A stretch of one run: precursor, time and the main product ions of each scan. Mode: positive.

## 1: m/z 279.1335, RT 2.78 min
- Main peaks: 279.1343, 163.0868
- Other peaks: 261.1230, 233.1291, 149.0234, 261.0862, 247.1078, 217.0969, 219.0580, 216.1021, 262.1073, 234.1128, 243.1129, 261.1551, 145.1014, 219.1129, 233.0930, 217.1342, 220.0978, 265.0833, 218.1168, 179.0808, 181.0980, 162.0917, 110.0600, 173.0956, 190.0864, 235.1438

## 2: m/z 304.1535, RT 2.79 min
- Main peaks: 304.1541
- Other peaks: 286.1467, 272.1277, 112.0755, 287.1077, 230.1542, 286.1164, 269.1033, 258.1491, 123.0807, 260.1412, 269.1387, 182.1175, 160.1124, 141.0535, 286.0359, 122.0953

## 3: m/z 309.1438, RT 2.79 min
- Main peaks: 309.1446, 291.1337
- Other peaks: 291.0970, 263.1392, 292.1158, 273.1232, 249.1227, 247.1443, 223.1083, 124.0760, 206.1178, 263.1020, 205.0981, 140.0708, 274.1083, 246.1127, 204.1026, 218.1176, 175.1129, 177.1037, 176.1072, 202.1218, 291.1673, 251.1017, 190.0860, 264.1233, 162.0917, 248.1306

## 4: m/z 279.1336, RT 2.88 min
- Main peaks: 279.1347
- Other peaks: 261.1237, 247.1078, 149.0233, 262.1060, 233.1281, 261.0857, 170.0813, 218.1174, 244.0970, 202.1071, 217.1346, 261.1578, 188.0931, 216.1022, 243.1120, 159.0807, 124.0761, 152.0709, 233.0941, 262.1460, 177.1027, 105.0694, 145.1010, 219.0571, 220.0964, 261.0410, 147.1171

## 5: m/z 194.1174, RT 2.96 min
- Main peaks: 194.1176, 135.0440
- Other peaks: 176.1067, 107.0491, 149.9576, 148.1122, 176.0710, 149.0715, 149.0597, 148.0756, 166.0862, 170.9734, 152.0697, 176.1434, 167.9681, 175.1188, 120.0806

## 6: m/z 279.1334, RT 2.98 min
- Main peaks: 279.1342, 261.1233
- Other peaks: 149.0236, 262.1069, 217.1341, 216.1020, 170.0813, 233.1282, 261.0860, 235.1439, 173.0379, 122.0602, 243.1121, 131.0704, 219.0567, 234.1125, 124.0756, 202.1077, 173.0957, 261.1581, 218.1179, 247.1066, 205.0985, 219.1128, 152.0713, 119.0853, 235.1071, 126.0549

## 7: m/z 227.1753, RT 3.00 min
- Main peaks: 100.1119, 227.1754, 209.1648
- Other peaks: 83.0856, 139.0864, 117.1385

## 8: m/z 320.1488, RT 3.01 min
- Main peaks: 320.1503, 230.1540
- Other peaks: 258.1481, 302.1113, 276.1595, 202.1233, 302.1450, 230.1201, 285.0952, 176.1439, 243.0999, 274.1095, 84.0446, 302.1778, 246.1496, 230.1758, 303.1339, 127.0325, 276.0791, 303.0987, 206.0498, 248.1296, 274.1821, 240.1391, 256.1347, 120.0815, 274.1490, 218.0262

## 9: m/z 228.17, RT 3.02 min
- Main peaks: 100.1121, 101.1153, 210.1683
- Other peaks: 83.0856, 84.0889, 140.0902, 117.1387, 139.0865, 118.1421

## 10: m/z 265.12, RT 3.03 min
- Main peaks: 265.1187, 247.1079, 229.0978
- Other peaks: 166.1089, 247.1444, 248.0907, 175.0867, 174.0914, 219.1143, 233.1280, 201.1034, 176.1069, 247.0715, 192.1018, 220.0944, 219.0639, 220.0617, 173.0958, 131.0855, 206.0804, 248.1277, 178.0864, 157.1015, 149.0963, 230.0788, 220.1328, 148.0756, 147.0801

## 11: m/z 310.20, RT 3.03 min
- Main peaks: 310.2007, 124.1122
- Other peaks: 184.1329, 292.1180, 292.0810, 236.0914, 293.1134, 266.2113, 264.1213, 246.1131, 292.1902, 232.0973, 274.1063, 220.0968, 264.8674, 293.1475, 204.1026, 218.0818, 264.0869, 201.0915, 218.1190, 119.0858, 190.0861, 219.1020, 159.1172, 175.1111, 206.0800, 173.0963

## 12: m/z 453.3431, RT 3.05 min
- Main peaks: 227.1754, 100.1120
- Other peaks: 209.1648, 83.0856

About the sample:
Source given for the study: environmental samples
Acquired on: Q Exactive
Preparation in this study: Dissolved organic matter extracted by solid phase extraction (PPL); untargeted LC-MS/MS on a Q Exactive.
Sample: material: coral reef dissolved organic matter (PPL extract); extract: solid phase extraction PPL; setting: coral reef incubation experiment
Project: Coral reef DOM - REACTOME Hawaii 2017
